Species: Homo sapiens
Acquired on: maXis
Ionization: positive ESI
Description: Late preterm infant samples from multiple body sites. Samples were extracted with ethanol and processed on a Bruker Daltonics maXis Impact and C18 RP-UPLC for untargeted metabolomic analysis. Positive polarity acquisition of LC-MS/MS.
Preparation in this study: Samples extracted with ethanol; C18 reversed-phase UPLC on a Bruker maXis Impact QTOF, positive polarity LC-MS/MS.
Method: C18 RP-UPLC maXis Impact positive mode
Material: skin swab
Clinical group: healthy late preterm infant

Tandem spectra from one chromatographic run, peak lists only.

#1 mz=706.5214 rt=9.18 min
87.0476 8
99.0835 6
108.0877 17
115.0763 7
117.0935 11
137.1109 9
157.1251 10
175.1354 22
233.1777 5
337.1078 5
365.1404 100
366.1422 24
703.5383 5

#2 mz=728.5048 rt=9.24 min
99.0789 1
117.0919 1
186.1283 1
233.1749 1
337.1102 5
338.1132 2
387.2421 1
389.2581 1
447.2990 3
505.3390 1
563.3771 1
679.4671 2
725.5015 10
725.8385 12
726.1716 9
726.5044 5
726.8403 1
728.5035 100

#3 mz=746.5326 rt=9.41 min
115.0787 31
117.0926 54
157.1047 30
175.1360 50
186.1266 22
233.1782 39
313.2012 25
331.2141 30
389.2570 100
447.2971 86
505.3362 82
563.3830 55
564.3847 22
619.4084 23
621.4255 38
679.4658 51
737.5076 29
744.8543 23

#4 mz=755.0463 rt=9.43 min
117.0941 96
157.1066 47
157.1292 51
175.1343 64
233.1787 66
337.1024 48
389.2595 100
447.2980 77
503.3246 56
505.3387 88
506.3432 44
563.3833 95
621.4224 82
679.4611 97
737.5131 61

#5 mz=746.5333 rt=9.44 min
115.0785 34
117.0937 77
157.1078 21
175.1350 65
186.1254 21
233.1755 28
313.2007 27
331.2121 22
387.2397 20
389.2551 72
447.2981 84
505.3401 100
561.3665 20
563.3812 60
621.4226 55
679.4647 42
680.4679 20
737.5059 32

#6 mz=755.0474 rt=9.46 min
117.0936 70
157.1058 51
175.1334 60
215.1542 52
331.2183 58
337.1089 100
389.2575 86
447.2989 90
505.3459 56
563.3786 58
621.4115 61
679.4590 89

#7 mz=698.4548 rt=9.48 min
101.0615 6
115.0787 5
337.1145 6
338.1147 6
384.3293 8
401.3571 5
698.4548 100

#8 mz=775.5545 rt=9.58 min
115.0768 23
117.0932 60
157.1061 37
175.1355 46
186.1277 35
233.1770 27
313.2022 25
331.2145 24
389.2558 80
447.2967 100
448.2996 28
505.3376 86
563.3783 65
564.3845 22
621.4219 63
622.4297 27
679.4679 47
737.5070 48

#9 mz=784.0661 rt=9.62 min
115.0794 44
117.0923 59
157.1046 62
157.1284 34
233.1772 38
337.1113 39
389.2546 62
447.3006 100
505.3412 97
563.3835 79
564.3794 36
621.4311 38
622.4258 43
679.4672 43
725.4958 58
725.8297 84
737.5150 69
738.5052 36

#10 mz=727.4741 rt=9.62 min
108.0882 8
117.0943 6
157.1233 9
166.1290 8
175.1362 7
533.3244 5
704.4646 7
704.9681 5
725.4999 33
725.8354 42
727.4785 100

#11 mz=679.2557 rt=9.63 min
337.1081 54
338.1100 10
365.1398 100
366.1414 21
677.4131 4

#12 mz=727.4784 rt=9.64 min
87.0465 6
108.0881 6
117.0925 6
137.1098 9
175.1357 6
186.1230 5
704.4767 5
704.9813 6
725.4993 29
725.8282 37
727.4752 100

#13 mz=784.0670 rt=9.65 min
117.0923 76
157.1056 60
175.1368 56
337.1032 37
365.1403 69
389.2639 58
447.3007 77
448.2898 33
505.3442 71
563.3821 100
621.4326 77
622.4326 37
677.4510 33
679.4688 36
725.8317 59

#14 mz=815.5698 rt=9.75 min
157.1041 2
244.1612 2
337.1087 3
447.2814 1
448.2947 1
505.3376 2
563.3881 2
727.9844 1
815.5662 100

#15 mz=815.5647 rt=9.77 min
117.0895 1
175.1402 1
233.1789 1
244.1706 1
331.2190 1
337.1062 3
389.2538 1
447.3038 2
505.3403 2
563.3846 2
621.4179 2
679.4601 1
680.4702 1
737.4738 1
737.5126 1
795.5616 1
815.5659 100

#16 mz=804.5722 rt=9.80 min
99.0828 27
115.0770 30
117.0932 61
157.1069 27
175.1352 62
186.1274 40
233.1768 29
389.2554 81
447.2964 100
448.3013 30
505.3390 78
563.3815 74
621.4230 79
679.4640 49
680.4730 37
737.5018 32
738.5129 25
795.5494 39

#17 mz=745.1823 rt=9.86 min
87.0477 5
745.1861 100

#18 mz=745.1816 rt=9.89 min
337.1057 5
409.2680 5
438.2962 4
496.3293 8
525.3640 4
664.0424 5
745.1828 100

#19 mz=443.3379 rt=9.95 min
399.2354 6
441.3246 6
443.3391 100

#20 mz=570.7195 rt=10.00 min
154.0567 4
174.0726 7
175.0691 5
570.7200 100

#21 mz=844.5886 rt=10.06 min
186.1255 2
337.1093 3
371.2408 2
505.3409 2
563.3834 2
621.4201 2
679.4644 4
844.5839 100

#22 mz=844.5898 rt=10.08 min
186.1251 3
337.0994 3
338.1141 3
447.2917 3
844.5847 100

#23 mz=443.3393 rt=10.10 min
399.2376 5
441.3189 8
443.3386 100

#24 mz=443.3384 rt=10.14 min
441.3203 9
443.3398 100

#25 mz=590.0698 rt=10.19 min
155.0812 3
174.0767 4
204.0929 3
232.1166 3
233.1147 2
249.0669 2
261.1337 2
389.2520 2
438.2912 3
590.0677 100

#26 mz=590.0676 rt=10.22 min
174.0722 4
175.0750 2
203.0905 3
204.0893 2
232.1154 2
233.1128 3
249.0670 3
261.1432 2
307.1109 2
337.1020 2
590.0678 100

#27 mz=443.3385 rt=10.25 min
441.3220 10
443.3391 100

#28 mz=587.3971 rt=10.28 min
174.0756 55
175.0732 26
203.0930 52
232.1162 64
233.1127 22
262.1364 40
496.3382 23
505.3422 23
558.0197 100

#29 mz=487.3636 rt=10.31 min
485.3481 10
487.3651 100

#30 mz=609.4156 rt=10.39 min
99.0845 1
117.0939 1
155.0812 1
174.0781 2
203.0966 3
249.0643 2
261.1383 2
262.1317 1
365.1485 2
380.2480 2
389.2592 3
409.2683 1
447.2968 2
597.3161 2
609.4149 100

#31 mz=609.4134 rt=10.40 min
117.0938 2
175.0729 2
203.0953 4
232.1186 2
389.2481 2
467.3109 2
496.3266 1
496.8357 1
505.3396 2
539.2728 2
563.3828 3
564.3882 1
609.4159 100

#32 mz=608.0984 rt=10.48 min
117.0922 56
155.0811 94
174.0751 71
189.0103 40
203.0946 67
204.0898 45
232.1151 77
249.0623 42
310.3081 40
331.2137 65
351.7276 45
365.1464 40
389.2551 82
447.2955 100
496.8270 39
505.3366 77
563.3817 61
599.3265 37

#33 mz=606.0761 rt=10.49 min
117.0937 33
174.0771 57
175.0720 35
175.1365 46
203.0948 54
232.1160 55
261.1384 32
313.2025 43
380.7560 46
389.2556 69
409.2647 44
438.2911 60
438.8008 45
447.2972 100
467.3113 53
496.8379 51
525.3575 34
526.3537 34

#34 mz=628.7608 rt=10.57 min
117.0925 3
160.9833 3
174.0748 4
204.0955 3
380.2490 3
447.3009 3
524.3470 3
628.7601 100

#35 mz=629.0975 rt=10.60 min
117.0925 2
174.0736 3
175.1391 1
203.0965 4
262.1341 1
268.8738 2
286.8839 2
389.2561 2
409.2719 2
447.2974 3
467.3021 2
505.3376 2
563.3753 3
621.4170 2
622.4195 1
629.0959 100

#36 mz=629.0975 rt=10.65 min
117.0919 1
175.1355 1
232.1171 1
249.0655 1
268.8755 1
286.8874 2
313.2047 1
380.2480 2
389.2563 2
409.2720 1
409.7713 1
438.8010 2
447.2990 2
496.3368 1
505.3423 1
563.3768 1
621.4243 2
629.0958 100

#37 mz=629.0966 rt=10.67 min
117.0937 2
174.0742 1
175.1341 1
331.2128 1
351.2266 1
389.2561 3
409.2669 2
438.2924 2
447.2961 3
467.3090 1
496.3326 2
503.3192 1
505.3328 2
506.3347 1
563.3758 2
564.3881 1
621.4189 3
629.0966 100

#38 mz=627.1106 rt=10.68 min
117.0936 6
174.0730 5
204.0950 4
232.1156 6
389.2552 8
438.2901 6
447.2945 6
505.3398 5
540.0084 6
542.0119 9
563.3802 5
621.4170 5
623.0382 9
624.0361 100
625.0374 11

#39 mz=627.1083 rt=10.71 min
203.0956 5
232.1169 5
313.2015 5
447.2911 5
467.3072 5
505.3347 5
541.0117 5
542.0122 6
621.4232 4
623.0378 11
624.0353 100
625.0367 12

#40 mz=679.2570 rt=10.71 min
337.1076 44
338.1099 11
365.1379 100
366.1408 21
677.4095 7

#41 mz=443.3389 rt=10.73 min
441.3231 4
443.3370 100

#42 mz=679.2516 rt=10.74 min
288.8867 4
290.8787 4
337.1083 51
338.1071 5
365.1392 100
366.1439 24
677.4130 4

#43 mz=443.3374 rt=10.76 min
399.2361 7
441.3218 5
443.3369 100

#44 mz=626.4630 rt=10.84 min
541.0112 11
623.0343 100
624.0370 27

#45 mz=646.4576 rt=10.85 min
203.0960 15
337.1102 100
380.2520 16
380.7525 14
389.2553 37
409.2707 31
438.2842 19
438.7883 24
447.3002 32
448.2842 13
467.3072 19
467.8123 32
496.3330 29
505.3426 19
525.3564 20
563.3836 26
621.4258 24
622.4272 18

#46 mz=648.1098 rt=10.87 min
203.0965 3
204.0926 2
232.1158 2
261.1368 1
331.2110 2
337.1075 14
338.1147 2
380.2491 2
389.2549 2
409.2700 4
438.2878 2
447.2938 2
467.3123 2
496.3291 1
505.3338 4
563.3788 2
621.4209 3
648.1092 100

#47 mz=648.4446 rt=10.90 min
337.1079 12
338.1108 1
380.2514 2
380.7488 1
389.2511 2
409.2684 2
409.7684 2
438.2881 2
447.2928 3
467.3111 2
467.8152 2
496.3322 1
505.3324 2
506.3392 1
525.3471 1
563.3743 2
621.4191 3
648.4434 100

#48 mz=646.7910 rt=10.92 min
117.0927 18
174.0730 19
203.0962 19
322.2030 18
331.2126 18
337.1051 100
371.2443 19
380.2501 26
389.2502 32
409.2715 19
438.2903 30
447.2959 40
467.3102 40
467.8091 21
496.3331 20
505.3355 34
563.3766 18
621.4214 41

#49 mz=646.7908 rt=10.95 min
174.0751 29
186.1269 22
203.0947 20
232.1193 28
337.1099 100
351.2217 20
380.2529 26
389.2545 62
409.2705 67
438.2862 38
438.7931 28
447.2965 56
467.3110 42
496.3338 31
505.3380 41
525.3617 25
563.3841 35
621.4201 46

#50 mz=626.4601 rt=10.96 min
541.0119 11
623.0344 100
624.0359 28

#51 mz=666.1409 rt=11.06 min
157.1075 75
313.1995 46
371.2417 44
380.2475 52
409.2656 96
438.7855 100
447.2974 73
467.3139 61
467.8032 44
487.3149 50
496.3339 63
505.3380 92
554.3713 54
563.3632 50
621.4180 96
661.9785 52
663.4729 60
664.4706 59

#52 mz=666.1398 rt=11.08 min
117.0927 72
331.2159 60
380.2532 69
389.2568 51
409.2735 63
409.7718 63
438.2875 74
447.2981 100
467.3082 54
496.3319 98
496.8371 75
505.3366 59
525.3547 76
563.3807 65
621.4143 50
622.4237 50
663.4733 93
664.4678 60

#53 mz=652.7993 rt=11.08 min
108.0872 11
117.0938 8
137.1116 4
157.1249 5
175.1396 5
337.1072 100
338.1067 14
505.3363 6
621.4235 4
649.1073 6
649.4491 7

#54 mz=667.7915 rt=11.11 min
117.0934 2
371.2431 2
380.2504 3
389.2547 3
409.2692 2
409.7701 3
438.2900 4
447.2989 4
467.3123 3
496.3297 2
496.8338 2
503.3242 2
505.3383 4
525.3497 2
554.3701 2
563.3825 2
621.4178 2
667.7908 100

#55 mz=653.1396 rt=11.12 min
108.0874 14
117.0928 12
157.1251 6
175.1347 6
195.1508 5
233.1787 8
337.1075 100
338.1090 20
389.2547 5
447.2919 7
505.3324 7
563.3768 4
621.4255 5
650.1115 4

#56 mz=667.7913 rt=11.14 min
117.0925 2
313.2001 2
331.2131 2
371.2464 2
380.2459 2
389.2526 3
409.2706 6
409.7754 2
438.2942 3
438.7938 2
447.2993 3
467.3156 3
467.8135 2
496.3361 3
505.3391 4
563.3839 3
621.4207 3
667.7913 100

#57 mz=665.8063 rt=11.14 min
186.1276 37
313.2042 34
351.2288 40
380.2488 50
380.7514 34
389.2516 69
409.2695 54
438.2905 100
438.7939 37
447.2957 100
467.3111 85
496.3321 57
496.8305 34
505.3389 64
525.3545 37
525.8522 45
563.3792 66
621.4190 64

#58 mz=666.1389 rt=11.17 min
117.0921 69
157.1034 38
186.1266 46
351.2361 44
371.2426 41
380.2466 72
389.2538 79
409.2701 78
438.2918 94
438.7950 49
447.2947 100
467.3133 98
496.3321 62
496.8330 46
505.3364 91
506.3410 38
563.3783 70
621.4224 50

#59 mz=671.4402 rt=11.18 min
667.4488 7
667.7914 83
668.1241 100
668.4609 51
668.7950 17
669.1289 8
669.4598 5

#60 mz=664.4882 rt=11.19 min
186.1249 42
233.1772 29
351.2249 28
380.2491 60
380.7522 39
389.2574 49
409.2650 56
409.7696 50
438.2905 100
438.7900 35
447.2963 92
467.3131 62
496.3342 59
496.8306 36
505.3348 78
525.3517 39
563.3767 48
621.4198 67

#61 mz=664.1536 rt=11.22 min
117.0922 52
175.1360 38
351.2218 41
371.2434 49
380.2472 68
380.7475 45
389.2535 81
409.2701 89
409.7696 47
438.2889 95
438.7924 62
447.2953 100
467.3148 98
467.8167 63
496.3310 67
505.3328 82
563.3799 54
621.4218 68

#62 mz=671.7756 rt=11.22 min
286.8889 6
667.7916 11
668.1256 100
668.4578 71
668.7919 31
669.1300 10

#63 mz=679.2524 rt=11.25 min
337.1082 49
338.1097 7
365.1385 100
366.1433 21
677.4104 7

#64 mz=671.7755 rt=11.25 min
286.8829 4
667.7922 16
668.1263 100
668.4611 87
668.7923 35
669.1263 12
669.4257 5
669.4661 5

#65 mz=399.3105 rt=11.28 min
115.9672 4
116.9749 6
117.9619 4
344.6661 4
352.6826 14
353.1864 5
353.6838 4
399.3098 100

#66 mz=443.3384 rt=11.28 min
115.9674 4
352.6821 36
353.1832 17
353.6808 19
354.1841 6
389.1731 6
441.3218 5
443.3370 100

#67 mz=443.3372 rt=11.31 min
133.9778 4
179.0726 3
259.0327 3
352.6792 21
353.1817 9
353.6815 9
354.6824 4
389.1697 4
399.2421 6
441.3206 7
443.3369 100

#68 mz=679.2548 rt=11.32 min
337.1084 49
338.1106 9
365.1382 100
366.1423 14
409.2712 5
447.2968 6
467.3008 6
505.3383 6
676.7932 4
677.4351 9

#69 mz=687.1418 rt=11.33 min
157.1057 4
175.1327 3
331.2156 3
337.1078 3
380.2446 4
389.2551 5
409.2668 6
438.2912 9
438.7896 6
447.2955 3
466.3043 3
467.3022 3
496.3413 5
505.3364 5
563.3802 4
621.4193 4
679.4586 9
687.1357 100

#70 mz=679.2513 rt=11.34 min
288.8808 6
337.1075 50
338.1089 7
365.1382 100
366.1400 20
367.1459 5
380.2489 6
409.2724 5
438.2852 9
447.2983 6
467.3083 6
505.3411 5
554.8774 4
563.3791 6
621.4162 5
676.7847 10
677.1084 5
677.4220 10

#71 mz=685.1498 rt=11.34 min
313.2006 34
337.1129 47
342.2209 43
380.2468 57
409.2692 66
409.7685 38
438.2900 54
438.7875 36
447.2916 100
467.3112 48
496.3299 47
505.3327 57
525.3551 67
554.3658 40
563.3831 68
603.4068 43
621.4232 69
679.4676 70

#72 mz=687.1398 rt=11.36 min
331.2161 2
337.1063 3
371.2479 2
380.2548 3
380.7461 2
389.2538 3
409.2703 5
438.2897 5
438.7897 3
447.2972 3
467.3095 4
496.3290 3
496.8349 2
505.3418 4
525.8546 3
621.4166 4
679.4655 5
687.1391 100

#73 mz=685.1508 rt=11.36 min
157.1033 85
175.1300 61
313.1999 59
337.1088 68
351.2250 50
380.2492 64
389.2505 66
409.2660 63
438.2877 100
447.2950 79
467.3028 64
467.8118 72
496.3310 56
505.3383 54
525.3522 77
554.3732 61
621.4162 79
679.4630 65

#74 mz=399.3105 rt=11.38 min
115.9661 16
116.9764 6
397.2946 5
399.3108 100
